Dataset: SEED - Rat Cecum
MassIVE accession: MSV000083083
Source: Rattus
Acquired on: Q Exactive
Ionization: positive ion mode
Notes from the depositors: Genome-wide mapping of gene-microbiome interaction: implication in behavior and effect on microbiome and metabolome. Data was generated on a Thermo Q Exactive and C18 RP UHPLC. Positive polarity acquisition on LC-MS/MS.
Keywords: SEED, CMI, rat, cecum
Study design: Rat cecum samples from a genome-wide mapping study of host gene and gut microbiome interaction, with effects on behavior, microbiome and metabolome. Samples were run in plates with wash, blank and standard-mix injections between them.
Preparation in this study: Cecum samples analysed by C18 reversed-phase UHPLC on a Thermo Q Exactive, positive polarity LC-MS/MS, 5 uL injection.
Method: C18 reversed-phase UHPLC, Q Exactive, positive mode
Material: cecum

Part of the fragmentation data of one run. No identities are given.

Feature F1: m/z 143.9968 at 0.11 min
m/z 83.9299/25  84.9597/1000  97.0076/91  102.9482/59  102.9702/197  120.0235/299  120.9809/23  121.9662/106  122.0192/335  125.9642/22

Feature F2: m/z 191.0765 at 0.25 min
m/z 62.9821/280  84.0808/9  85.0840/9  105.0697/7  122.9244/128  129.0744/6  130.0863/9  131.0082/8  131.0899/7  133.0647/6  147.0031/44  148.9657/7  162.0145/7  173.0298/139  174.0139/236  174.9976/159  191.0766/1000

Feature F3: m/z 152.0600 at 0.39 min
m/z 70.9421/6  92.9000/8  110.0349/126  111.9684/14  124.0756/5  128.0454/60  134.0600/72  135.0297/32  136.0139/18  152.0567/1000

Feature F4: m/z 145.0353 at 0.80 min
m/z 62.9294/29  72.0809/27  84.9597/242  86.0964/32  97.0075/76  102.9703/33  121.9662/179  122.0192/1000

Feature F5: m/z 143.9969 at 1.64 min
m/z 78.9971/25  84.9598/1000  97.0076/142  102.0129/23  102.9703/169  120.0236/433  120.9808/47  121.9666/109  122.0192/451

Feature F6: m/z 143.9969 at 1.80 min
m/z 78.9972/51  84.9598/1000  97.0076/120  102.9703/141  120.0235/396  120.9809/27  121.9663/96  122.0192/436

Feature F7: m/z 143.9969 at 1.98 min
m/z 56.9653/20  62.9295/30  78.9973/22  84.9598/1000  97.0077/150  102.0131/59  102.9703/175  120.0235/469  120.9808/65  121.9662/177  122.0192/449

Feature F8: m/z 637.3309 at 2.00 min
m/z 110.0713/1000  166.0613/322  178.1342/65  216.1129/62  220.1073/127  223.1552/109  237.1349/267  251.1500/256  288.1170/89  350.2211/86  425.3748/70  509.4201/67

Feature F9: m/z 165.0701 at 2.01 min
m/z 50.9105/35  83.0831/38  83.9299/71  120.0811/320  142.9669/722  165.0697/1000

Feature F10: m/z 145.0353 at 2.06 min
m/z 62.9296/60  84.9597/206  97.0080/69  121.9662/287  122.0192/1000

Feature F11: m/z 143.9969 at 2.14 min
m/z 56.9653/24  62.9293/22  72.0811/94  78.9973/60  84.9598/1000  97.0078/180  102.0132/57  102.9703/157  103.9557/46  120.0236/521  120.9807/50  121.9661/252  122.0193/487

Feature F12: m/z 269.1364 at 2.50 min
m/z 63.0826/49  110.0714/79  157.0609/142  201.8383/64  227.1375/78  261.9715/60  269.1354/1000

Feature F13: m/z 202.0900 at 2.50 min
m/z 72.0815/24  86.0967/103  130.8963/20  143.0726/25  160.0756/1000  161.0790/23  165.0898/22  170.0615/86  173.1304/27  188.0379/42  202.0867/132

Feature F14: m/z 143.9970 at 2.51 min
m/z 60.9867/23  62.9294/65  71.9523/21  78.9972/24  84.9598/1000  86.0964/23  97.0076/219  102.0128/60  102.9701/208  103.9554/23  120.0236/669  120.9809/60  121.0271/21  121.9661/358  122.0192/638

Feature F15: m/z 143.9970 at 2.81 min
m/z 60.9581/22  62.9294/67  78.9971/55  84.9598/1000  86.0968/22  97.0076/242  102.0130/58  102.9703/155  103.9554/21  120.0236/752  120.9807/23  121.9661/455  122.0191/711

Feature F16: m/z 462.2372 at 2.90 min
m/z 53.9053/58  65.0509/57  70.0654/221  72.0811/91  74.0604/70  76.0654/70  86.0969/159  129.1030/94  165.0256/66  173.1281/74  243.1356/111  325.2607/63  356.9809/75  432.3419/76  462.2352/1000

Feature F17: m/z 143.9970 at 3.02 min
m/z 60.9580/34  62.9295/69  78.9973/71  79.0181/29  84.9598/1000  97.0078/210  102.0133/81  102.9704/157  103.0543/25  103.9557/78  104.0089/26  120.0236/747  120.9805/31  121.9661/532  122.0192/725

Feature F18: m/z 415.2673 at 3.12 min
m/z 72.0810/113  86.0966/121  179.9897/93  225.8588/76  415.2669/1000

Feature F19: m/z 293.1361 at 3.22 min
m/z 53.0283/62  55.0355/61  151.9797/76  163.9410/73  169.9030/65  262.7540/75  275.1233/78  293.1367/1000

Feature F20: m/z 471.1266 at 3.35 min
m/z 54.0195/54  71.0468/63  84.0806/89  86.0963/121  110.0712/104  113.1135/64  164.1509/71  168.9766/64  185.0421/165  277.8981/71  307.0754/80  309.0729/171  345.1416/90  351.0701/146  419.2860/78  471.1251/1000

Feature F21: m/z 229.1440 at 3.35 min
m/z 54.9522/42  61.0328/43  70.0654/1000  171.9361/56  210.1449/54

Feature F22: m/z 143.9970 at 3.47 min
m/z 56.9652/21  60.9582/44  60.9868/32  62.9295/131  78.9972/33  79.0180/67  84.0443/22  84.9598/965  88.0240/24  95.0165/22  97.0076/313  102.0132/40  102.9701/156  103.0541/28  103.9556/98  104.0089/31  120.0236/834  120.9811/27  121.9662/828  122.0193/1000

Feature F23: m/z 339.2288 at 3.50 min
m/z 139.1227/147  239.1751/212  296.8002/38  339.2281/1000

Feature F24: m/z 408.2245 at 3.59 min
m/z 136.0870/257  182.0925/1000  183.0961/41  408.2239/444

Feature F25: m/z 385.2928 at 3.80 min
m/z 70.1008/36  160.0426/130  385.2925/1000

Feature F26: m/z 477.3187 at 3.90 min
m/z 62.0373/52  63.9969/61  68.0941/54  95.0859/70  126.0218/151  145.1012/65  188.8204/64  477.3202/1000

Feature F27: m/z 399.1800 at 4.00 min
m/z 57.9180/47  59.0914/46  64.9780/226  65.9549/48  80.0858/56  98.0351/57  129.9575/56  203.8163/54  317.8282/58  370.1769/67  399.1750/1000

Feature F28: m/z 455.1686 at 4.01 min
m/z 62.9823/46  64.9779/351  94.9504/40  118.0926/42  141.0393/47  142.9385/1000  177.1404/48  217.0817/56  335.2162/65  337.1788/48  355.1853/191  455.1683/252

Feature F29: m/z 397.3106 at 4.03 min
m/z 58.9379/135  64.9778/1000  70.0657/136  267.9474/155  379.2965/249  397.3095/628

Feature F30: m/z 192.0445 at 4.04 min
m/z 52.9477/28  56.9652/183  104.0958/31  105.0703/72  127.1657/34  133.0648/145  169.0286/495  170.9433/36  187.0391/1000  188.0427/39
